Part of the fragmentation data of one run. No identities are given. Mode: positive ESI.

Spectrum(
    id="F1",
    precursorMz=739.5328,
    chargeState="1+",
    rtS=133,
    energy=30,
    msms=[(184.8732, 1), (403.2642, 2), (477.3005, 2), (739.5328, 100)]
)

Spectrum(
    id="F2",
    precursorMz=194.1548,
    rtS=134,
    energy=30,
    msms=[(98.0605, 1), (135.0445, 5), (194.1547, 100)]
)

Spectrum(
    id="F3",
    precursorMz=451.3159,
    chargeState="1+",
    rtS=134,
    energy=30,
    msms=[(112.8232, 1), (379.2884, 2), (451.3158, 100)]
)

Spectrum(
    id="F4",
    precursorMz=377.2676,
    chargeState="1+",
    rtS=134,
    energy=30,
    msms=[(196.6285, 3), (377.2677, 100)]
)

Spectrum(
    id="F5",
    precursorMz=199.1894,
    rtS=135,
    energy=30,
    msms=[(74.0967, 1), (199.1895, 100)]
)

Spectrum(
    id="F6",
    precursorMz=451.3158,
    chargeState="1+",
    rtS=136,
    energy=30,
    msms=[(304.1845, 1), (379.2813, 1), (451.3158, 100)]
)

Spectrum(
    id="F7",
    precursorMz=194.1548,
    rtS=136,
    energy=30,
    msms=[(98.0604, 1), (104.0707, 1), (135.0445, 5), (194.1547, 100)]
)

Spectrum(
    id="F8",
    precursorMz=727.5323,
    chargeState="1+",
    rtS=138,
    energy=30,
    msms=[(304.1861, 2), (357.8018, 1), (572.4070, 1), (727.5325, 100)]
)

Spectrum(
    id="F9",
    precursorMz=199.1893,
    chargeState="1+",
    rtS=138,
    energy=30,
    msms=[(74.0967, 1), (83.0856, 1), (199.1894, 100)]
)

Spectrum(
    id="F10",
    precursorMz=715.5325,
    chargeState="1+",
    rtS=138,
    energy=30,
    msms=[(84.8840, 2), (319.7327, 3), (715.5308, 100)]
)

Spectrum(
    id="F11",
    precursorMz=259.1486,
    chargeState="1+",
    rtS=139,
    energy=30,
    msms=[(70.4537, 44), (73.9870, 40), (100.5558, 50), (200.9608, 100)]
)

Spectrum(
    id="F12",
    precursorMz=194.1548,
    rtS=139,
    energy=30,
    msms=[(98.0603, 1), (135.0446, 5), (194.1547, 100)]
)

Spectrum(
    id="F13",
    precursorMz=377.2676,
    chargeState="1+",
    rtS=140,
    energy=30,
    msms=[(243.9749, 1), (377.2677, 100)]
)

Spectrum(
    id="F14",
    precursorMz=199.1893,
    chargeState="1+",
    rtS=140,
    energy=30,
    msms=[(74.0966, 1), (83.0857, 1), (100.0760, 1), (199.1895, 100)]
)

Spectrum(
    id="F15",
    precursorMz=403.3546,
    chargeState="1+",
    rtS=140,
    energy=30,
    msms=[(135.1170, 100), (201.0703, 67), (267.9596, 62), (303.2403, 71)]
)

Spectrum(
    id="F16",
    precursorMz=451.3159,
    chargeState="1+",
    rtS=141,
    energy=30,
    msms=[(201.0676, 1), (379.2827, 2), (451.3160, 100)]
)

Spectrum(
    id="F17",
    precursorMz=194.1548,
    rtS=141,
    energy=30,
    msms=[(98.0601, 1), (135.0446, 5), (194.1547, 100)]
)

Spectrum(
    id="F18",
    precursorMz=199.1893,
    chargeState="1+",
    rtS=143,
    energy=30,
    msms=[(74.0967, 1), (83.0859, 1), (199.1895, 100)]
)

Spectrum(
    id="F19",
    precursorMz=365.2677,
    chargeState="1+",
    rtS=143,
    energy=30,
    msms=[(98.9901, 1), (134.1435, 1), (278.9471, 1), (365.2676, 100)]
)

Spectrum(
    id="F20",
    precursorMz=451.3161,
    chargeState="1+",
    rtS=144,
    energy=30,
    msms=[(379.2833, 2), (451.3159, 100)]
)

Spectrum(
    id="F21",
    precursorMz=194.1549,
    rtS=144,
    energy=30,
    msms=[(98.0605, 1), (135.0446, 5), (194.1547, 100)]
)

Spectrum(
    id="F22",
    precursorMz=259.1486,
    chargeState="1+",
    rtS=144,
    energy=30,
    msms=[(72.5020, 81), (74.8683, 96), (77.0914, 87), (106.0416, 100), (115.1931, 98), (127.2078, 85), (156.3880, 93)]
)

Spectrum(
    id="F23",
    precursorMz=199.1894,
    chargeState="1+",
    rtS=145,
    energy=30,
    msms=[(74.0966, 1), (199.1894, 100)]
)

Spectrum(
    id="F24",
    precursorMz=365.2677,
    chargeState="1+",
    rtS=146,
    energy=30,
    msms=[(76.9568, 1), (125.9778, 1), (172.9077, 1), (365.2677, 100)]
)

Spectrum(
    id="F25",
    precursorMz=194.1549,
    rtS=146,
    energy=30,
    msms=[(98.0605, 1), (135.0444, 6), (194.1546, 100)]
)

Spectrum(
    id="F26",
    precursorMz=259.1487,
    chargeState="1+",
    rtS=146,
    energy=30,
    msms=[(73.6841, 60), (126.1319, 52), (127.7595, 61), (190.4460, 55), (201.8006, 100)]
)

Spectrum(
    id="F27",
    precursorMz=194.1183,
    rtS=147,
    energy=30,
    msms=[(98.0604, 8), (135.0444, 35), (194.1205, 100)]
)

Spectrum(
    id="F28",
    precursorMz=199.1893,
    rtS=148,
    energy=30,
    msms=[(74.0968, 1), (199.1894, 100)]
)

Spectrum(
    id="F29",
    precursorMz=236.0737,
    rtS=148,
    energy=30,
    msms=[(95.0494, 5), (104.0712, 46), (141.0006, 25), (219.0481, 100), (236.0721, 12)]
)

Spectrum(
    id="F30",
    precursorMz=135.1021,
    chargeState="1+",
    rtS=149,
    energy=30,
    msms=[(73.0650, 100)]
)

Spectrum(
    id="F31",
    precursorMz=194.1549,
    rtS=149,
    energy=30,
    msms=[(98.0604, 1), (135.0445, 6), (194.1546, 100)]
)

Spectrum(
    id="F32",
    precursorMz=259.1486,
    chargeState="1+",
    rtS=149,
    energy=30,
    msms=[(72.8481, 94), (87.4956, 86), (115.4787, 91), (167.1535, 92), (233.9397, 100)]
)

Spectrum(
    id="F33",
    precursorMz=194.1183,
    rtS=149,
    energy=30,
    msms=[(98.0603, 8), (135.0447, 37), (194.1206, 100)]
)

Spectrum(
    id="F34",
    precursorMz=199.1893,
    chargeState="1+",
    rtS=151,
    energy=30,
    msms=[(74.0966, 1), (199.1894, 100)]
)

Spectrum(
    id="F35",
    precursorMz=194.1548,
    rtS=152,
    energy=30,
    msms=[(98.0603, 1), (135.0446, 4), (194.1546, 100)]
)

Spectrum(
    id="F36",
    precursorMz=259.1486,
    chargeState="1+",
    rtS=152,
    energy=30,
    msms=[(109.2979, 89), (237.9571, 100)]
)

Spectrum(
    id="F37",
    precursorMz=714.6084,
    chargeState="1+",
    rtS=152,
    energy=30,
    msms=[(75.1556, 69), (105.2773, 79), (144.1121, 83), (160.2591, 70), (202.5419, 100)]
)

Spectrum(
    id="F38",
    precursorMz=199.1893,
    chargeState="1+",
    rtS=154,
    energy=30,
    msms=[(74.0966, 1), (83.0857, 1), (199.1894, 100)]
)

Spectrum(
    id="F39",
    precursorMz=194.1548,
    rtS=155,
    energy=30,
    msms=[(98.0604, 1), (135.0446, 6), (194.1547, 100)]
)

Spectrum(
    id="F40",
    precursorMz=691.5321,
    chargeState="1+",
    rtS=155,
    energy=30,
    msms=[(107.1376, 1), (199.8100, 3), (379.2639, 1), (453.3003, 1), (691.5322, 100)]
)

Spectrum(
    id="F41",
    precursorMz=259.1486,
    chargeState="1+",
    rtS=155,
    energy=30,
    msms=[(94.4109, 99), (163.5536, 99), (202.5467, 100)]
)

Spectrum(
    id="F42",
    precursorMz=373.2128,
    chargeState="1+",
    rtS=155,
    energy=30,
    msms=[(287.0452, 1), (373.2129, 100)]
)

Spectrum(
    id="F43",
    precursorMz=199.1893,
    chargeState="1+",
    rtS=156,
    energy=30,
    msms=[(74.0966, 1), (199.1894, 100)]
)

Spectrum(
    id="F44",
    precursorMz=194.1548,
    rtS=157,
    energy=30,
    msms=[(84.0444, 1), (104.0709, 1), (135.0446, 6), (194.1547, 100)]
)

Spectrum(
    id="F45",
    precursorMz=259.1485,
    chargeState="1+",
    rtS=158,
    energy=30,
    msms=[(77.3238, 52), (81.1402, 62), (96.2589, 63), (201.0624, 100)]
)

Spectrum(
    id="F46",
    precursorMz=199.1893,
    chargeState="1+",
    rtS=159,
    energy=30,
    msms=[(74.0967, 1), (83.0858, 1), (199.1894, 100)]
)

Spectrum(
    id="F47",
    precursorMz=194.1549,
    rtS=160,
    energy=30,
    msms=[(135.0445, 6), (194.1547, 100)]
)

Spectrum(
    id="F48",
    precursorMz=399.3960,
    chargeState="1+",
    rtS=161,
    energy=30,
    msms=[(81.0704, 60), (85.1012, 43), (97.1019, 47), (133.0117, 44), (161.0310, 74), (194.9360, 100), (212.2013, 71), (262.9237, 76), (319.3014, 63), (336.3278, 71)]
)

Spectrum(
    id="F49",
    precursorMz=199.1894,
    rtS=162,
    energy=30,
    msms=[(74.0966, 1), (199.1895, 100)]
)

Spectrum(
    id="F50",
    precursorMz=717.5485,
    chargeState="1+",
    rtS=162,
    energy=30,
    msms=[(379.2633, 1), (453.3038, 1), (568.7878, 1), (717.5480, 100)]
)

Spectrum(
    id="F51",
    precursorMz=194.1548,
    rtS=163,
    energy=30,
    msms=[(98.0604, 1), (104.0711, 1), (135.0444, 3), (194.1548, 100)]
)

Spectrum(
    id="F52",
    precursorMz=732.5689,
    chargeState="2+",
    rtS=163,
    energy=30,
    msms=[(112.0285, 26), (121.0340, 2), (149.0126, 3), (207.1329, 3), (223.0500, 6), (244.1517, 32), (244.6537, 3), (321.2101, 3), (339.2223, 8), (376.2746, 100), (376.7762, 24)]
)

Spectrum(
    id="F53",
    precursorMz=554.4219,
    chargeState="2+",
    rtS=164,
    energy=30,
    msms=[(83.0858, 3), (95.0858, 3), (112.0285, 41), (121.0338, 3), (131.0021, 2), (149.0127, 6), (207.1331, 3), (223.0497, 10), (244.1518, 40), (244.6536, 6), (265.2538, 2), (321.2111, 5), (339.2219, 14), (376.2747, 100), (376.7764, 31), (395.2475, 3)]
)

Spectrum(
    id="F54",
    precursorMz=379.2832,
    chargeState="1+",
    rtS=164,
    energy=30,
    msms=[(379.2833, 100)]
)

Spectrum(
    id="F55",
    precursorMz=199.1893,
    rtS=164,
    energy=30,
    msms=[(199.1459, 1), (199.1894, 100), (199.2459, 1)]
)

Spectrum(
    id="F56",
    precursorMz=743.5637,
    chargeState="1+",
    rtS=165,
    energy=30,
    msms=[(185.8810, 1), (405.2797, 2), (461.3062, 1), (479.3179, 1), (743.5637, 100)]
)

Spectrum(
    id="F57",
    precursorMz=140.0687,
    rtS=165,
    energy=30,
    msms=[(74.0967, 48), (85.8896, 2), (114.0893, 6), (140.0687, 100)]
)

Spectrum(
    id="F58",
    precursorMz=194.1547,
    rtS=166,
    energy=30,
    msms=[(98.0603, 1), (135.0444, 3), (194.1547, 100)]
)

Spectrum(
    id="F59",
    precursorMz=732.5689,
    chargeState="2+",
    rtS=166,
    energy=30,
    msms=[(112.0285, 23), (149.0125, 3), (196.6110, 2), (207.1338, 3), (223.0493, 6), (244.1517, 31), (244.6538, 3), (321.2117, 2), (339.2220, 8), (376.2748, 100), (376.7765, 24), (395.2476, 2)]
)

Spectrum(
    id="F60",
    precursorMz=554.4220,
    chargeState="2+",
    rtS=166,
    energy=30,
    msms=[(81.0700, 2), (83.0857, 3), (95.0856, 3), (112.0285, 39), (121.0340, 4), (149.0130, 6), (207.1331, 3), (223.0497, 10), (244.1518, 38), (244.6540, 5), (265.2536, 2), (321.2100, 5), (339.2218, 14), (376.2747, 100), (376.7765, 28), (395.2477, 3)]
)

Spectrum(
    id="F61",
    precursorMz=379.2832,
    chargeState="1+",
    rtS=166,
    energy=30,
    msms=[(110.9306, 1), (379.2832, 100)]
)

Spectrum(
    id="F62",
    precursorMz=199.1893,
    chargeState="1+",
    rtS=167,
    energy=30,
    msms=[(74.0966, 1), (83.0855, 1), (199.1895, 100)]
)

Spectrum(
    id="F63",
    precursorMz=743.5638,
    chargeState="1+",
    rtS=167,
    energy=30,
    msms=[(185.8818, 1), (405.2810, 2), (461.3091, 1), (479.3177, 2), (743.5640, 100)]
)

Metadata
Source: Homo sapiens
Mass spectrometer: Thermo Q Exactive Plus Orbitrap
Material: jejunum lumen supernatant
Method: CSH, positive mode
Time: time point 8
Sample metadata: factor: Time point 8
Study: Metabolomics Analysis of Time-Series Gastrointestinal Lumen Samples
